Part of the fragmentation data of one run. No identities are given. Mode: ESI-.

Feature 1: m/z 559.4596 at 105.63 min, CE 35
[514.9944, 100] [474.9042, 90] [498.8351, 83] [515.7173, 54] [484.7659, 51]
[475.9547, 49] [512.7590, 45] [514.0005, 43] [498.0150, 35] [528.6989, 33]
[539.0094, 23] [412.9825, 20] [518.1638, 19] [400.9116, 18] [550.2045, 17]
[491.0425, 17] [269.1419, 17] [531.8221, 16] [516.8444, 16] [503.7402, 15]
[471.4072, 14] [414.9274, 13] [537.0756, 13] [541.9741, 11] [468.7062, 11]
[488.0864, 10] [545.5162, 10] [361.0228, 10]

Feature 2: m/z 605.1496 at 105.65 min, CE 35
[269.0800, 100] [563.2701, 59] [473.1859, 32] [545.2830, 28] [443.1974, 5]
[311.0948, 4]

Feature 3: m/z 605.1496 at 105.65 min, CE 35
[269.0860, 100] [563.2363, 51] [473.2723, 30] [545.2336, 26] [564.3577, 18]
[270.1955, 18] [546.3196, 9] [474.3413, 7] [311.1147, 6] [443.2466, 4]
[455.3112, 3]

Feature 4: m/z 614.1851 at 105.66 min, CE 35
[529.8807, 100] [570.7568, 98] [526.0295, 86] [567.9294, 83] [569.8082, 71]
[596.3513, 56] [604.6863, 54] [572.3708, 52] [524.8802, 50] [532.8713, 44]
[516.7604, 42] [523.9149, 38] [547.0467, 35] [595.7471, 35] [587.9905, 30]
[556.3042, 27] [551.7646, 23] [567.1566, 23] [468.9161, 22] [553.6437, 21]
[590.6175, 21] [468.0509, 21] [543.0106, 18] [585.9728, 18] [540.9829, 17]
[530.9045, 16] [494.2772, 15] [584.7917, 15]

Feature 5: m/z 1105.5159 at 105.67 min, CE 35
[1085.9877, 100] [1062.7892, 16] [1021.0151, 13] [1066.4005, 10] [994.5525, 9]
[1028.0549, 9] [1087.7585, 9] [1000.8209, 7] [1064.4680, 6] [1017.5408, 6]
[1018.7838, 5] [776.9691, 4] [996.9895, 4] [1086.7056, 4] [883.2629, 3]
[1045.7032, 3] [1059.6279, 3] [776.0107, 3] [922.9022, 3] [976.6118, 3]
[744.2523, 3] [977.4185, 3] [914.8406, 3] [1065.7086, 2]

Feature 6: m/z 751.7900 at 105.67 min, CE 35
[667.7930, 100] [707.5440, 89] [706.1129, 73] [724.8528, 57] [733.3098, 42]
[664.0204, 39] [723.5431, 37] [597.0629, 35] [686.4069, 34] [615.7895, 25]
[689.9079, 25] [734.8765, 25] [708.9578, 23] [691.0934, 22] [737.9164, 22]
[671.3499, 22] [693.3975, 21] [701.1063, 21] [617.0956, 19] [571.4952, 19]
[661.8126, 16] [665.5436, 15] [711.0050, 15] [660.7656, 15] [729.5461, 14]
[681.1956, 12] [679.7689, 12] [581.8182, 12]

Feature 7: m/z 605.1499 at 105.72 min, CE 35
[269.0447, 100] [563.3119, 50] [473.2454, 27] [545.1964, 26] [443.1213, 8]
[311.1810, 3] [455.2846, 3]

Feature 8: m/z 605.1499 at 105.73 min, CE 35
[269.0474, 100] [563.2196, 50] [473.2003, 32] [545.2697, 25] [270.0910, 22]
[564.2068, 21] [474.2648, 9] [546.3239, 7] [311.0821, 6] [443.2469, 6]
[562.1966, 3] [444.1588, 3] [533.9168, 2] [539.3470, 2]

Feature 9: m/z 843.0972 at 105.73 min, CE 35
[820.3237, 100] [752.8936, 71] [758.5806, 66] [796.6576, 60] [799.1472, 47]
[797.9807, 44] [824.9158, 43] [765.3863, 33] [740.7148, 32] [471.0325, 31]
[716.8875, 30] [800.5613, 29] [746.6932, 29] [759.6327, 27] [768.6664, 27]
[694.5186, 25] [739.8825, 24] [822.6021, 23] [772.0367, 20] [787.3246, 20]
[777.5353, 20] [775.9717, 20] [821.3762, 19] [686.6570, 18] [757.1611, 16]
[829.4620, 16] [769.8188, 15] [697.6750, 15]

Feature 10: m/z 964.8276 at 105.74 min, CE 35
[922.2339, 100] [920.3322, 35] [880.7755, 30] [940.8051, 26] [874.8342, 24]
[918.4537, 20] [849.9634, 19] [862.8465, 19] [845.1558, 15] [921.0615, 13]
[925.8635, 12] [830.3301, 12] [888.6378, 11] [934.4274, 8] [878.8206, 7]
[818.8922, 7] [904.2463, 7] [922.9095, 7] [876.4861, 7] [941.8270, 7]
[836.5619, 7] [838.5458, 6] [937.5134, 5] [875.4402, 5] [796.6912, 4]
[946.6854, 4] [931.4583, 3] [890.2194, 3]

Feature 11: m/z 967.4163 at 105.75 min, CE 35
[883.4467, 100] [923.6384, 78] [922.7607, 78] [882.6494, 71] [920.6299, 69]
[881.3399, 53] [878.4393, 49] [924.6737, 35] [721.0431, 34] [893.4122, 31]
[842.0900, 31] [780.2906, 30] [862.5290, 26] [935.1024, 25] [886.6406, 24]
[944.0349, 22] [890.5322, 21] [921.5669, 17] [904.9346, 12] [821.6252, 12]
[909.6320, 12] [787.2853, 11] [835.7156, 11] [915.3058, 10] [949.3975, 10]
[838.2585, 10] [930.5391, 9] [730.6703, 9]

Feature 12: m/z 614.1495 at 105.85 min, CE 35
[569.2543, 100] [524.9862, 66] [541.9729, 44] [528.9037, 42] [596.6027, 41]
[245.7465, 35] [546.4675, 32] [530.0750, 27] [584.4125, 18]

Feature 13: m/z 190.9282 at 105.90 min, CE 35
[146.9041, 100]

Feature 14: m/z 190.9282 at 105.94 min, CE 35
[146.8725, 100]

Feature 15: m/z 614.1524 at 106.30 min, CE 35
[512.4643, 100]

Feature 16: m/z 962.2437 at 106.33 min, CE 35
[833.3389, 100] [902.4100, 72] [859.6938, 56] [855.8137, 38] [943.6436, 33]

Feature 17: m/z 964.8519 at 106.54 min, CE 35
[881.6205, 100] [920.2816, 57] [938.3420, 29] [880.5555, 27]

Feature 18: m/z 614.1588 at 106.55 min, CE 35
[569.8536, 100] [568.1330, 49] [529.6363, 35] [348.3057, 34] [612.4034, 13]

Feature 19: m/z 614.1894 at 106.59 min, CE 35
[570.9371, 100]

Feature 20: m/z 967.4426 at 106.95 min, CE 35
[922.8883, 100] [948.4338, 52] [896.6434, 36] [949.6565, 35] [947.0301, 24]

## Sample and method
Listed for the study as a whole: Petroselinum crispum, blank sample
MS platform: LTQ-FT (Thermo Fisher Scientific)
Sample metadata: organism: Petroselinum crispum; cultivar: Paramount; tissue: shoot; treatment: cultivation shelf grown
Data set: LC-MS analysis of parsley
